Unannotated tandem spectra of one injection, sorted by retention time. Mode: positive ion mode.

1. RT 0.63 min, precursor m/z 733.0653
{"msms": [[131.0024, 41], [377.0172, 32], [377.4589, 19], [386.0069, 18], [582.0172, 17], [621.9751, 29], [622.0250, 100], [623.0307, 17], [641.0128, 20], [644.0065, 89]]}

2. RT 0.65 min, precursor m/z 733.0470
{"msms": [[131.0015, 28], [149.0130, 31], [167.0240, 29], [377.0180, 85], [397.0260, 21], [601.9417, 21], [602.0259, 49], [622.0262, 100], [623.0345, 25], [644.0081, 32]]}

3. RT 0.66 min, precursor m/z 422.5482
{"msms": [[131.0031, 20], [149.0114, 76], [167.0222, 27], [223.0468, 15], [227.9311, 20], [287.9457, 23], [297.3067, 16], [373.9720, 20], [376.4640, 26], [377.0195, 100]]}

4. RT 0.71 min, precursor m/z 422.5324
{"msms": [[130.9994, 30], [149.0116, 85], [167.0267, 23], [246.1242, 28], [246.9219, 38], [376.4417, 34], [376.7518, 34], [377.0153, 100], [379.0434, 23], [397.0309, 32]]}

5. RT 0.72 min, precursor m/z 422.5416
{"msms": [[130.9994, 61], [149.0088, 26], [167.0260, 29], [186.9730, 24], [223.0507, 31], [252.9392, 31], [308.7124, 24], [376.4012, 24], [377.0184, 100], [393.9633, 30]]}

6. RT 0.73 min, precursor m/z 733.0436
{"msms": [[115.0378, 12], [131.0016, 24], [149.0121, 28], [376.9490, 9], [377.0132, 26], [397.0143, 13], [477.9735, 8], [602.0065, 18], [622.0261, 100], [644.0189, 26]]}

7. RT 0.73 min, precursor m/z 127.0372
{"msms": [[84.9589, 24], [97.0249, 5], [109.0288, 10], [127.0393, 100]]}

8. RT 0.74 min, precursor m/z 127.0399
{"msms": [[84.9592, 45], [88.0217, 7], [90.9558, 9], [99.0743, 6], [102.9716, 8], [109.0136, 6], [110.0594, 5], [120.9812, 6], [124.0137, 9], [127.0386, 100]]}

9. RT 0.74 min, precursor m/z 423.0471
{"msms": [[131.0027, 37], [149.0119, 61], [167.0204, 65], [269.9388, 16], [324.9841, 17], [331.9566, 22], [343.9385, 16], [361.4318, 16], [377.0159, 100], [386.0302, 26]]}

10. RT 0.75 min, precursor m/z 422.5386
{"msms": [[98.9766, 36], [131.0027, 74], [167.0224, 45], [285.9519, 26], [287.0544, 29], [331.9577, 21], [333.9505, 21], [377.0178, 100], [397.0304, 49], [415.9775, 33]]}

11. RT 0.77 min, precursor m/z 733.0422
{"msms": [[131.0005, 16], [149.0132, 34], [346.9351, 21], [377.0179, 58], [397.0179, 15], [423.0372, 22], [602.0143, 19], [622.0274, 100], [623.0293, 28], [644.0156, 35]]}

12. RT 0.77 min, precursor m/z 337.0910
{"msms": [[130.9972, 57], [149.0101, 32], [156.0901, 33], [204.9098, 36], [224.0332, 38], [263.0060, 100], [263.0482, 32], [277.0054, 36], [281.0174, 32], [322.0916, 43]]}

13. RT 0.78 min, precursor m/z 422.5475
{"msms": [[131.0025, 100], [149.0108, 42], [152.9927, 18], [265.1460, 23], [297.0178, 24], [323.0045, 19], [353.9862, 19], [356.9367, 21], [376.4205, 39], [377.0204, 85]]}

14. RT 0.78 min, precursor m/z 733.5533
{"msms": [[131.0032, 24], [149.0129, 41], [377.0233, 35], [539.9994, 12], [622.0291, 100], [623.0358, 23], [640.9957, 16], [644.0024, 34], [645.0128, 13], [697.9933, 13]]}

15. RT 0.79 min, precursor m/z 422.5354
{"msms": [[131.0010, 57], [149.0106, 45], [164.9637, 35], [167.0235, 67], [256.1823, 42], [329.9518, 24], [331.9595, 26], [367.9454, 26], [376.7278, 28], [377.0193, 100]]}

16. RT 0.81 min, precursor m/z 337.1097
{"msms": [[149.0153, 39], [151.0083, 25], [169.0132, 23], [221.0084, 23], [223.0464, 23], [251.1611, 25], [252.9045, 22], [263.0059, 100], [281.0244, 22], [310.6681, 24]]}

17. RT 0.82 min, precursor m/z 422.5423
{"msms": [[131.0019, 33], [149.0123, 52], [167.0232, 48], [267.9388, 24], [376.7640, 26], [377.0174, 100], [386.0150, 31], [386.9852, 21], [397.0253, 34], [420.9923, 25]]}

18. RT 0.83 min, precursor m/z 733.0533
{"msms": [[131.0022, 36], [149.0126, 28], [167.0210, 22], [377.0138, 26], [386.0155, 17], [539.9998, 16], [622.0262, 100], [623.0309, 24], [644.0117, 29], [644.9504, 16]]}

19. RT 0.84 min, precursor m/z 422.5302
{"msms": [[131.0010, 100], [132.0014, 27], [149.0129, 95], [245.9402, 29], [318.1887, 26], [376.4653, 29], [377.0290, 61], [386.0178, 38], [397.0333, 39], [414.9806, 32]]}

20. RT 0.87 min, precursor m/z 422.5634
{"msms": [[131.0010, 41], [149.0130, 30], [206.9710, 16], [260.8780, 17], [289.9868, 16], [313.2195, 18], [327.9851, 14], [348.3035, 16], [376.6888, 15], [377.0190, 100]]}

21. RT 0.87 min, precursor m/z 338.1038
{"msms": [[112.0507, 17], [131.0012, 24], [149.0096, 18], [156.9820, 15], [207.8868, 17], [210.0931, 20], [263.0074, 74], [306.9754, 17], [327.3380, 17], [338.1044, 100]]}

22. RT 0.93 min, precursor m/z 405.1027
{"msms": [[130.9989, 24], [149.0116, 29], [177.0051, 25], [184.9857, 11], [193.0184, 11], [195.0214, 17], [267.0504, 11], [313.0619, 100], [314.0633, 15], [354.9674, 11]]}

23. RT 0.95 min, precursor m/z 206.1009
{"msms": [[118.0641, 14], [132.0827, 6], [142.0654, 6], [143.0755, 8], [144.0823, 8], [146.0394, 8], [146.0622, 47], [170.0594, 7], [188.0710, 100], [189.0742, 15]]}

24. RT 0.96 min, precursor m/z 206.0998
{"msms": [[118.0634, 17], [132.0803, 9], [142.0666, 5], [143.0737, 8], [144.0819, 17], [146.0622, 33], [159.0919, 10], [170.0626, 10], [188.0701, 100], [189.0772, 15]]}

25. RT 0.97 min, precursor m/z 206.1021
{"msms": [[117.0577, 4], [118.0646, 8], [130.0657, 5], [143.0736, 7], [144.0808, 15], [146.0610, 25], [159.0927, 12], [170.0602, 3], [188.0721, 100], [189.0764, 5]]}

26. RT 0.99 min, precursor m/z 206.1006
{"msms": [[118.0647, 14], [132.0769, 4], [142.0638, 6], [144.0831, 8], [146.0602, 46], [147.0645, 6], [159.0936, 7], [160.0800, 5], [188.0711, 100], [189.0746, 20]]}

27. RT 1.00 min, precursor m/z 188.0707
{"msms": [[127.0424, 13], [136.9536, 9], [143.0725, 18], [144.0827, 27], [144.9574, 8], [146.0592, 33], [167.0581, 11], [167.0839, 9], [170.0578, 16], [188.0733, 100]]}

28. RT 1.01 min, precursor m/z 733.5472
{"msms": [[149.0145, 27], [349.9609, 18], [377.0216, 33], [381.0254, 17], [386.0212, 25], [423.0464, 20], [598.0103, 16], [622.0325, 100], [644.0192, 55], [645.0274, 29]]}

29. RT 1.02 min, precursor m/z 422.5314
{"msms": [[131.0035, 33], [149.0109, 100], [183.9633, 22], [287.9555, 20], [289.9563, 28], [326.0237, 21], [331.2160, 46], [376.4366, 40], [377.0127, 55], [386.0261, 32]]}

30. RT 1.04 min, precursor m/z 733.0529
{"msms": [[131.0017, 44], [149.0128, 41], [167.0188, 23], [377.0153, 74], [386.0237, 27], [602.0239, 24], [622.0283, 100], [623.0272, 19], [640.9983, 60], [644.0068, 76]]}

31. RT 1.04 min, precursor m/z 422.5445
{"msms": [[92.0115, 38], [131.0004, 39], [149.0112, 68], [167.0218, 55], [285.9555, 38], [377.0181, 100], [377.1543, 38], [378.2945, 47], [397.0228, 46], [405.2661, 45]]}

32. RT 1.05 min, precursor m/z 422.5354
{"msms": [[98.9752, 13], [112.9887, 20], [131.0053, 15], [167.0198, 17], [205.9865, 13], [214.0452, 16], [261.0287, 20], [376.4137, 13], [377.0190, 100], [397.0255, 18]]}

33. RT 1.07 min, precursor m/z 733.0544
{"msms": [[131.0013, 25], [149.0139, 24], [204.0862, 16], [377.0173, 57], [386.0217, 16], [540.0015, 16], [602.0342, 16], [622.0284, 100], [623.0282, 20], [644.0063, 73]]}

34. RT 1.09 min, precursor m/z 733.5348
{"msms": [[115.0370, 19], [223.0512, 13], [377.0165, 33], [386.0259, 15], [397.0275, 27], [460.3836, 12], [603.0233, 15], [622.0256, 100], [623.0389, 28], [644.0121, 67]]}

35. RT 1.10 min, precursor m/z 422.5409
{"msms": [[131.0012, 23], [149.0116, 73], [167.0302, 31], [232.9229, 29], [309.9500, 30], [342.9157, 33], [354.1742, 22], [372.2541, 24], [377.0211, 100], [397.0301, 27]]}

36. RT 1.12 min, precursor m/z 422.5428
{"msms": [[131.0069, 66], [149.0126, 100], [167.0248, 44], [247.9365, 27], [291.0008, 29], [320.0278, 24], [329.9783, 25], [377.0230, 86], [385.4416, 31], [413.9573, 23]]}

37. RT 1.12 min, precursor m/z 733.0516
{"msms": [[130.9997, 59], [149.0138, 20], [318.0084, 17], [358.0184, 16], [377.0185, 49], [395.9686, 19], [540.0009, 20], [622.0291, 100], [623.0411, 38], [644.0077, 52]]}

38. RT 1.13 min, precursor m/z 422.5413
{"msms": [[131.0009, 22], [167.0205, 29], [245.9446, 12], [248.0364, 16], [269.9374, 13], [295.2573, 13], [377.0185, 100], [377.0578, 17], [386.0276, 23], [397.0192, 15]]}

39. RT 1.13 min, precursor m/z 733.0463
{"msms": [[131.0010, 20], [149.0150, 20], [167.0270, 14], [287.2775, 11], [377.0166, 64], [540.0054, 16], [622.0280, 100], [644.0096, 55], [645.0095, 19], [650.0085, 12]]}

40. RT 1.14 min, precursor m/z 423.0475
{"msms": [[86.9763, 15], [140.0657, 18], [149.0130, 55], [167.0239, 17], [172.0148, 18], [213.1345, 15], [290.9343, 24], [297.7087, 18], [377.0137, 100], [385.3951, 16]]}

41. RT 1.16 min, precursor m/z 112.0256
{"msms": [[81.0094, 10], [84.0189, 22], [88.0057, 7], [88.0206, 5], [92.8713, 5], [93.0205, 88], [94.0048, 6], [99.0203, 45], [103.0233, 8], [112.0286, 100]]}

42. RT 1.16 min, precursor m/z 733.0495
{"msms": [[115.0360, 13], [130.9988, 16], [377.0157, 64], [397.0368, 22], [602.0131, 14], [603.0301, 14], [622.0300, 100], [623.0363, 15], [644.0085, 31], [687.0305, 12]]}

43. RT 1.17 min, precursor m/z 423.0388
{"msms": [[149.0114, 82], [167.0236, 53], [175.1377, 30], [222.9321, 38], [228.0026, 29], [239.0448, 30], [267.9419, 30], [376.7046, 29], [377.0154, 100], [386.0243, 59]]}

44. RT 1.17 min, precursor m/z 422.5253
{"msms": [[112.9989, 25], [131.0016, 37], [149.0110, 46], [167.0262, 79], [230.0146, 25], [287.9453, 49], [331.2129, 25], [377.0151, 100], [386.0226, 47], [397.0307, 46]]}

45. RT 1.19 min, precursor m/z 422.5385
{"msms": [[131.0027, 84], [149.0112, 40], [167.0208, 28], [233.0339, 27], [309.9518, 25], [334.0996, 27], [377.0178, 100], [377.2876, 21], [378.0245, 21], [381.4697, 21]]}

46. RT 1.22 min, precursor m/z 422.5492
{"msms": [[112.9917, 22], [131.0027, 35], [149.0099, 61], [167.0246, 44], [223.0526, 27], [256.9758, 21], [354.2443, 23], [377.0244, 100], [386.0251, 35], [397.0282, 34]]}

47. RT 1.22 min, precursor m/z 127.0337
{"msms": [[81.0306, 6], [84.9584, 100], [102.9585, 7], [102.9734, 10], [113.0284, 15]]}

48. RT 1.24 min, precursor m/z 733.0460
{"msms": [[131.0018, 26], [149.0131, 52], [376.3734, 21], [377.0160, 89], [386.0179, 37], [540.0180, 26], [602.0189, 21], [622.0319, 100], [623.0229, 31], [644.0106, 70]]}

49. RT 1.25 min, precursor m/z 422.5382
{"msms": [[131.0062, 73], [149.0121, 78], [153.0002, 25], [213.1304, 28], [376.7139, 31], [377.0174, 100], [385.9907, 40], [393.9657, 36], [397.0287, 57], [420.2592, 28]]}

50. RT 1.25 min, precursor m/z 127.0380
{"msms": [[81.0338, 5], [82.0681, 8], [84.9597, 39], [102.9701, 7], [105.0690, 7], [111.9980, 13], [127.0387, 100]]}

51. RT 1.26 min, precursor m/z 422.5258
{"msms": [[131.0026, 85], [149.0119, 64], [167.0243, 86], [243.9471, 51], [367.9905, 58], [376.4394, 67], [377.0142, 100], [386.0183, 66], [393.9642, 65], [397.0249, 57]]}

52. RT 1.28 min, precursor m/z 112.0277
{"msms": [[84.0135, 5], [90.9456, 5], [93.0197, 41], [98.0088, 7], [99.0197, 100], [100.0237, 5], [108.0204, 4], [112.0281, 59]]}

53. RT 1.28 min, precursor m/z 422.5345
{"msms": [[104.9711, 25], [149.0134, 66], [166.9805, 38], [167.0240, 50], [169.0206, 29], [289.9477, 25], [312.9328, 25], [373.9668, 40], [376.7515, 25], [377.0202, 100]]}

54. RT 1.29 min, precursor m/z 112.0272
{"msms": [[75.0092, 9], [76.0444, 9], [84.0154, 41], [84.0503, 12], [93.0206, 100], [93.1264, 9], [95.0258, 10], [97.0260, 13], [99.0189, 35], [112.0294, 72]]}

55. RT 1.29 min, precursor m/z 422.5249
{"msms": [[131.0069, 79], [149.0149, 72], [167.0211, 100], [245.9337, 44], [289.9437, 55], [331.1333, 44], [376.6704, 64], [377.0148, 63], [377.2148, 43], [384.9743, 48]]}

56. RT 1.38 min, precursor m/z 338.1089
{"msms": [[149.0122, 32], [152.0136, 12], [204.9987, 12], [207.0564, 11], [244.9953, 17], [247.0537, 15], [263.0026, 48], [289.9906, 13], [336.0405, 13], [338.1110, 100]]}

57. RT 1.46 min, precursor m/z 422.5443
{"msms": [[149.0126, 72], [223.0479, 32], [238.9799, 24], [268.9916, 23], [274.9197, 24], [317.3430, 23], [331.9570, 23], [373.9713, 23], [375.9180, 23], [377.0172, 100]]}

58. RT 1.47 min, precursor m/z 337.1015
{"msms": [[131.0004, 4], [153.0145, 3], [169.0192, 3], [176.9902, 4], [193.0172, 3], [230.9398, 3], [239.0384, 4], [239.0994, 3], [263.0083, 13], [337.1060, 100]]}

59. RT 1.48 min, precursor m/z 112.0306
{"msms": [[83.9987, 4], [84.0149, 10], [87.0190, 8], [90.0138, 19], [93.0207, 60], [97.0034, 5], [99.0207, 24], [106.1453, 5], [108.0226, 5], [112.0279, 100]]}

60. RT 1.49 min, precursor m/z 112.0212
{"msms": [[84.0127, 5], [93.0203, 100], [97.0274, 10], [98.9743, 8], [99.0201, 62], [100.0255, 9], [100.9423, 6], [103.0245, 9], [106.9626, 6]]}

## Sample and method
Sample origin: Homo sapiens
Instrument: impact
This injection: extract: ethanol-water (9:1); material: feces; method: C18 reverse phase, ESI positive, Maxis Impact HD; time: day 0; clinical group: healthy
Study: Malawi Legume Study
Tags: Stool, metabolomics
